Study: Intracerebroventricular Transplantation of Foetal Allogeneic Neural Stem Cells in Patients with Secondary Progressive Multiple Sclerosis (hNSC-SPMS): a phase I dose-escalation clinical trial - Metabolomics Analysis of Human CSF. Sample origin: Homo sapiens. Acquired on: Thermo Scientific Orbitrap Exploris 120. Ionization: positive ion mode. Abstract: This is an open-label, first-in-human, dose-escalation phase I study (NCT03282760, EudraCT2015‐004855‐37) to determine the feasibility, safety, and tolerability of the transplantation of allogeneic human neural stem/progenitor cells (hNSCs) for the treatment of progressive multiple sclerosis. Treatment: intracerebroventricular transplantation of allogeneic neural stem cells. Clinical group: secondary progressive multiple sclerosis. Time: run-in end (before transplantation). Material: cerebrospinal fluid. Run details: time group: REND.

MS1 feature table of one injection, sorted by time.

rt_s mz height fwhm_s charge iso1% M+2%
118 198.1489 5.1e5 1 - - -
118 177.1274 5.0e5 1 - - -
118 107.0705 2.9e5 1 - - -
118 145.9855 2.4e5 15 - - -
118 301.1621 2.1e5 1 - - -
118 235.1540 2.0e5 1 - - -
118 88.5092 1.5e5 13 - - -
118 181.1223 1.2e5 3 - - -
118 101.0599 9.6e4 1 - - -
118 206.1903 9.0e4 2 - - -
118 89.0598 7.8e4 1 - - -
118 215.1280 7.7e4 1 - - -
118 199.0945 6.8e4 2 - - -
118 297.1310 4.6e4 1 - - -
118 367.2091 4.3e5 2 1 17 -
118 702.2141 1.2e5 8 - - -
118 279.2043 8.3e5 1 - - -
118 257.2224 4.5e5 1 - - -
118 251.1616 3.6e5 1 - - -
118 329.1935 3.2e5 1 - - -
118 327.2167 2.4e5 1 - - -
118 283.1514 1.6e5 1 - - -
118 291.1203 5.5e4 8 - - -
119 264.1570 6.9e5 1 - - -
119 115.0731 5.9e5 2 - - -
119 242.1751 2.9e5 1 - - -
119 73.0468 2.5e5 2 - - -
119 287.1464 2.0e5 1 - - -
119 273.1671 1.8e5 1 - - -
119 223.1302 1.3e5 2 - - -
119 251.1853 8.0e4 1 - - -
119 586.2746 7.1e4 8 - - -
119 110.5219 6.2e5 15 - - -
119 179.0637 3.8e5 1 - - -
119 249.1097 2.0e5 2 - - -
119 91.0575 1.8e5 1 - - -
119 520.3401 1.6e5 2 - - -
119 219.0991 9.9e4 2 - - -
119 111.0806 8.7e4 2 - - -
119 595.1560 6.9e4 11 - - -
119 353.1938 5.1e4 4 - - -
119 183.0781 8.3e5 1 - - -
119 211.0965 5.8e5 1 - - -
119 301.2850 2.0e5 1 - - -
119 217.0811 1.5e5 2 - - -
119 296.2559 1.4e5 1 - - -
119 277.1045 1.0e5 1 - - -
119 227.1280 7.4e4 3 - - -
119 155.9935 5.6e4 7 - - -
119 230.2479 3.0e5 1 - - -
119 121.9663 2.7e5 12 - - -
119 139.0754 2.4e5 1 - - -
119 376.2021 2.3e5 1 - - -
119 585.2712 2.1e5 8 - - -
119 350.2229 1.8e5 1 - - -
119 290.2690 1.7e5 1 - - -
119 123.9645 1.7e5 11 - - -
119 130.5217 1.4e5 10 - - -
119 103.9556 1.3e5 11 - - -
119 269.0995 1.2e5 1 - - -
119 129.1275 9.9e4 2 - - -
119 213.1849 6.0e4 3 - - -
119 381.1885 4.7e4 11 - - -
120 255.1202 5.0e5 1 - - -
120 142.1227 1.8e5 1 - - -
120 181.1587 8.6e4 1 - - -
120 323.1464 8.4e4 3 - - -
120 305.1359 6.7e4 5 - - -
120 163.1481 5.2e4 1 - - -
120 335.1466 5.1e4 8 - - -
120 260.1023 5.8e5 1 - - -
120 161.0961 3.4e5 1 - - -
120 280.1883 3.3e5 1 - - -
120 183.1380 2.9e5 2 - - -
120 165.1274 1.7e5 2 - - -
120 258.2064 1.6e5 1 - - -
120 99.0806 1.5e5 2 - - -
120 119.0138 1.5e5 15 - - -
120 201.1485 1.4e5 2 - - -
120 179.1066 8.2e4 2 - - -
120 325.1622 6.3e4 4 - - -
120 405.2848 8.3e5 2 1 20 -
120 109.0226 3.8e5 16 - - -
120 389.2511 3.3e5 1 - - -
120 109.5218 2.2e5 17 - - -
120 295.1515 1.8e5 2 - - -
120 272.2584 1.4e5 1 - - -
120 229.2162 1.1e5 2 - - -
120 309.2036 7.4e4 6 - - -
120 203.0855 7.4e4 1 - - -
120 303.0584 6.6e4 7 - - -
120 351.1779 5.2e4 9 - - -
120 151.1230 3.3e5 1 - - -
120 288.2533 2.1e5 1 - - -
120 198.1853 1.8e5 2 - - -
120 369.2637 1.6e5 1 - - -
120 220.2060 1.0e5 1 - - -
120 152.0165 8.3e4 1 - - -
120 383.2042 7.3e4 21 - - -
120 223.0940 6.0e4 2 - - -
120 253.1406 5.8e4 3 - - -
120 544.3461 5.7e4 1 - - -
120 207.1241 4.9e4 1 - - -
120 385.1834 4.6e4 2 - - -
121 212.1645 5.4e5 1 - - -
121 361.0796 4.3e5 1 - - -
121 288.2897 2.6e5 2 1 20 -
121 422.3114 2.2e5 2 - - -
121 250.6189 7.6e4 1 - - -
121 285.0945 7.2e5 1 - - -
121 554.1762 2.8e5 17 - - -
121 167.0703 1.0e5 1 - - -
121 287.1828 8.4e4 2 - - -
121 275.1254 5.1e4 3 - - -
121 595.2227 5.1e4 6 - - -
121 319.1516 4.7e4 4 - - -
121 221.1148 4.3e5 2 - - -
121 297.1672 2.6e5 1 - - -
121 277.1410 1.1e5 6 - - -
121 261.1098 9.1e4 2 - - -
121 311.2201 6.8e4 9 - - -
121 278.1726 6.6e4 1 - - -
121 346.1989 5.2e4 1 - - -
121 379.1727 4.9e4 9 - - -
121 293.1959 5.1e5 1 - - -
121 145.0760 4.3e5 1 - - -
121 426.2181 3.4e5 22 - - -
121 286.2741 1.3e5 2 - - -
121 365.1935 9.4e4 9 - - -
121 137.1074 8.8e4 2 - - -
121 336.3262 7.4e4 9 - - -
121 304.2846 7.0e4 1 - - -
121 245.2111 6.6e4 5 - - -
121 155.0703 5.9e4 1 - - -
121 364.2096 5.6e4 7 - - -
121 363.1779 4.8e4 9 - - -
121 283.1904 4.7e4 6 - - -
121 349.1622 4.7e4 6 - - -
121 383.2406 4.5e4 2 - - -
122 161.0812 2.9e5 1 - - -
122 263.1253 2.6e5 2 - - -
122 246.1464 7.4e4 2 - - -
122 230.2479 7.2e5 1 1 14 -
122 199.1304 3.6e5 1 - - -
122 355.1323 2.0e5 1 - - -
122 130.5334 1.9e5 14 - - -
122 345.1884 1.0e5 1 - - -
122 636.1479 7.8e4 12 - - -
122 523.1155 7.5e4 5 - - -
122 241.1436 7.4e4 6 - - -
122 453.1887 5.4e4 2 - - -
122 99.0138 1.9e5 3 - - -
122 306.2038 1.3e5 1 - - -
122 258.1700 9.5e4 1 - - -
122 181.0859 8.8e4 2 - - -
123 279.0393 5.4e5 1 - - -
123 415.0524 3.3e5 2 1 23 14
123 227.2005 2.4e5 2 - - -
123 543.1004 2.4e5 5 1 43 26
123 191.1278 1.8e5 1 - - -
123 101.0599 1.6e5 1 - - -
123 267.1927 1.5e5 2 - - -
123 237.1458 1.1e5 6 - - -
123 115.0769 9.3e4 3 - - -
123 279.1564 8.2e4 8 - - -
123 321.1672 7.6e4 4 - - -
123 339.1414 6.0e4 1 - - -
123 777.2335 7.6e5 8 - - -
123 252.1933 4.5e5 1 - - -
123 521.1184 2.6e5 8 1 36 -
123 357.0492 1.9e5 2 - - -
123 703.5754 1.4e5 12 - - -
123 215.1642 1.3e5 2 - - -
123 338.2665 1.2e5 2 - - -
123 780.2292 1.2e5 8 - - -
123 271.1514 8.2e4 2 - - -
123 324.2147 6.1e4 2 - - -
123 365.2775 6.2e5 1 - - -
123 538.1449 4.2e5 7 1 41 28
123 186.1308 3.0e5 10 - - -
123 233.1148 1.7e5 1 - - -
123 336.2510 1.5e5 2 - - -
123 179.1430 1.4e5 2 - - -
123 258.2064 1.3e5 1 - - -
123 447.2930 1.2e5 1 - - -
123 211.1329 1.0e5 3 - - -
123 243.1593 8.7e4 1 - - -
123 271.1905 6.7e4 4 - - -
123 631.1923 6.2e4 13 - - -
123 313.1622 4.7e5 1 - - -
123 284.9611 4.0e5 1 - - -
123 286.9582 3.9e5 1 - - -
123 197.1536 1.8e5 2 - - -
123 265.1409 1.3e5 2 - - -
123 296.2584 1.1e5 2 - - -
123 397.3246 1.0e5 9 - - -
123 240.1958 9.7e4 1 - - -
123 161.1325 8.3e4 1 - - -
123 442.3376 5.6e4 1 - - -
123 253.1801 5.3e4 4 - - -
123 191.1042 5.1e4 1 - - -
123 156.1383 4.8e4 2 - - -
124 778.2310 5.4e5 8 1 52 -
124 209.1536 4.8e5 1 - - -
124 629.1955 2.3e5 11 - - -
124 234.2217 1.1e5 1 - - -
124 411.1886 9.6e4 1 - - -
124 337.2350 4.8e4 6 - - -
124 375.2118 5.3e5 2 1 16 -
124 248.1621 5.1e5 1 1 11 -
124 226.1802 2.5e5 1 - - -
124 443.1994 2.0e5 2 - - -
124 255.1565 1.7e5 1 - - -
124 125.0962 1.1e5 1 - - -
124 287.2217 9.4e4 2 - - -
124 426.1939 7.2e4 1 - - -
124 209.1172 7.1e4 3 - - -
124 349.1985 6.5e4 7 - - -
124 647.1622 5.9e4 1 - - -
124 269.1382 5.6e4 3 - - -
124 335.1830 5.2e4 8 - - -
124 781.2279 4.6e4 6 - - -
124 387.2741 4.3e5 2 1 21 -
124 391.2844 3.7e5 6 - - -
124 228.2686 3.6e5 2 1 20 -
124 302.3054 3.4e5 1 - - -
124 213.6004 3.1e5 2 - - -
124 511.1869 1.4e5 2 - - -
124 318.3003 1.1e5 1 - - -
124 398.8422 8.9e4 5 - - -
124 185.1172 8.7e4 1 - - -
124 143.1067 5.1e4 5 - - -
124 235.1305 8.0e5 1 1 14 -
124 206.5127 3.2e5 2 - - -
124 157.0495 2.5e5 1 - - -
124 258.2792 2.4e5 1 - - -
124 311.1829 2.4e5 2 - - -
124 195.1380 2.2e5 2 - - -
124 285.1309 1.7e5 1 - - -
124 340.0530 1.6e5 1 - - -
124 256.2999 1.5e5 1 - - -
124 294.1548 1.4e5 1 - - -
124 407.0417 1.3e5 2 - - -
124 230.1751 1.3e5 1 - - -
124 451.2303 1.2e5 2 - - -
124 327.1414 1.0e5 1 - - -
124 316.2846 7.1e4 3 - - -
124 370.9917 6.9e4 1 - - -
124 758.5700 6.8e4 11 - - -
124 329.3164 6.7e4 2 - - -
124 281.0512 6.2e4 2 - - -
124 203.0855 5.0e4 2 - - -
125 201.0773 5.6e5 1 - - -
125 189.0400 4.7e5 1 - - -
125 291.0877 4.0e5 1 - - -
125 177.5320 3.2e5 1 - - -
125 413.2663 3.2e5 6 1 31 -
125 155.0161 3.2e5 1 - - -
125 361.0363 3.2e5 1 - - -
125 202.0698 2.3e5 1 - - -
125 168.5267 2.1e5 1 - - -
125 760.5858 1.6e5 12 1 59 -
125 173.1649 1.2e5 1 - - -
125 341.0510 1.1e5 1 - - -
125 322.0778 8.5e4 2 - - -
125 496.3401 8.3e4 1 - - -
125 704.5788 6.4e4 11 - - -
125 321.2037 6.1e4 4 - - -
125 787.6694 4.6e4 9 - - -
125 377.1934 4.5e4 4 - - -
125 225.0436 8.1e5 2 1 7 -
125 373.2198 4.4e5 1 - - -
125 199.1693 1.1e5 2 - - -
125 366.2252 6.0e4 5 - - -
125 355.2776 4.8e4 6 - - -
125 292.1882 4.5e4 2 - - -
125 633.1506 5.5e5 15 - - -
125 161.0813 2.1e5 2 - - -
125 398.3406 1.8e5 6 - - -
125 293.1723 1.6e5 2 - - -
125 797.1621 1.5e5 6 1 71 58
125 291.1566 1.0e5 7 - - -
125 279.2166 4.5e4 1 - - -
125 300.2898 4.5e4 1 - - -
126 925.2712 2.4e5 6 - - -
126 635.1475 1.7e5 15 - - -
126 741.1959 1.5e5 15 - - -
126 203.0811 1.4e5 2 - - -
126 301.1985 1.4e5 2 - - -
126 149.0233 1.2e5 1 - - -
126 392.2877 1.1e5 6 - - -
126 385.1834 8.2e4 2 - - -
126 811.6695 7.3e4 10 - - -
126 381.2248 5.5e4 2 - - -
126 304.1884 2.9e5 1 - - -
126 399.2354 2.4e5 2 - - -
126 205.0171 8.0e4 9 - - -
126 155.1430 6.6e4 7 - - -
126 247.1305 6.3e4 5 - - -
126 351.2143 6.0e4 10 - - -
126 709.1675 5.0e4 11 - - -
126 269.1385 4.8e4 2 - - -
126 241.2162 4.8e4 5 - - -
126 239.1278 7.8e5 1 1 17 -
126 270.3155 4.6e5 2 1 17 -
126 265.1773 1.9e5 1 - - -
126 407.3459 1.7e5 6 2 60 -
126 99.0138 1.6e5 2 - - -
126 437.2146 9.1e4 1 - - -
126 340.3574 7.9e4 4 - - -
126 337.1988 5.5e4 5 - - -
126 397.3327 4.7e4 4 - - -
126 391.3328 4.7e4 5 - - -
126 783.1864 8.1e5 10 1 46 21
126 348.2145 3.5e5 2 1 16 -
126 435.2354 2.6e5 1 - - -
126 634.1510 2.6e5 17 - - -
126 688.1620 2.5e5 3 1 70 -
126 272.2221 2.5e5 1 - - -
126 308.2220 2.4e5 2 - - -
126 294.2039 1.7e5 1 - - -
126 343.2859 1.3e5 4 - - -
126 90.0084 1.2e5 1 - - -
126 505.3351 1.1e5 1 - - -
126 561.1281 1.0e5 20 - - -
126 536.1656 7.7e4 6 - - -
126 610.1846 5.3e4 9 - - -
127 924.2706 3.3e5 5 - - -
127 249.1461 2.6e5 5 - - -
127 263.1617 2.1e5 2 - - -
127 155.1067 1.7e5 1 - - -
127 266.1518 1.6e5 1 - - -
127 268.1882 1.5e5 2 - - -
127 374.3265 1.4e5 1 - - -
127 520.1391 1.3e5 23 - - -
127 273.2535 8.4e4 1 - - -
127 193.1587 7.3e5 1 1 12 -
127 175.1481 5.4e5 1 - - -
127 229.1798 2.1e5 1 - - -
127 167.1066 1.3e5 1 - - -
127 133.1013 1.1e5 1 - - -
127 391.2091 9.3e4 1 - - -
127 177.1273 6.0e4 2 - - -
127 244.1908 4.8e4 2 - - -
127 285.1672 7.5e5 1 - - -
127 191.1641 5.4e5 1 - - -
127 813.6852 2.7e5 11 1 58 20
127 318.1652 2.5e5 1 - - -
127 257.1721 2.4e5 2 - - -
127 454.1401 1.5e5 1 - - -
127 308.1364 1.3e5 1 - - -
127 157.1223 1.2e5 2 - - -
127 742.1964 1.1e5 15 - - -
127 312.2533 1.1e5 3 - - -
127 434.3054 6.0e4 11 - - -
127 168.9194 4.5e4 4 - - -
127 207.0320 7.8e5 1 - - -
127 304.8943 7.8e5 1 - - -
127 241.1410 7.7e5 1 - - -
127 80.9479 7.4e5 1 - - -
127 498.9014 6.2e5 2 1 11 -
127 225.0429 6.2e5 1 - - -
127 270.9777 6.1e5 1 - - -
127 113.0711 5.5e5 1 - - -
127 140.0683 4.7e5 1 - - -
127 218.9198 4.6e5 1 - - -
127 352.8976 3.1e5 2 - - -
127 372.8818 3.0e5 2 - - -
127 566.8889 3.0e5 2 - - -
127 264.1933 3.0e5 1 - - -
127 180.9898 2.7e5 2 - - -
127 420.8851 2.7e5 4 - - -
127 440.8693 2.3e5 2 - - -
127 82.9450 2.1e5 1 - - -
127 124.0870 2.0e5 2 - - -
127 140.0819 1.7e5 3 - - -
127 284.9101 1.7e5 1 - - -
127 377.0233 1.7e5 1 - - -
127 139.1118 1.6e5 1 - - -
127 782.5687 1.6e5 2 1 34 -
127 186.9810 1.5e5 1 - - -
127 634.8765 1.5e5 2 - - -
127 540.8896 1.4e5 8 - - -
127 99.0555 1.4e5 2 - - -
127 810.5995 1.3e5 2 1 42 -
127 835.6674 1.3e5 2 1 63 -
127 702.8639 1.2e5 6 - - -
127 474.9401 1.1e5 2 - - -
127 354.8948 9.7e4 3 - - -
127 406.9527 9.5e4 2 - - -
127 508.8568 9.4e4 4 - - -
127 183.9862 9.4e4 1 - - -
127 209.9462 8.2e4 2 - - -
127 725.5573 8.0e4 1 - - -
127 799.6694 7.2e4 11 - - -
127 281.1057 7.0e4 1 - - -
127 298.0819 6.8e4 2 - - -
127 576.8446 5.9e4 4 - - -
127 770.8514 5.6e4 8 - - -
127 306.8947 5.3e4 1 - - -
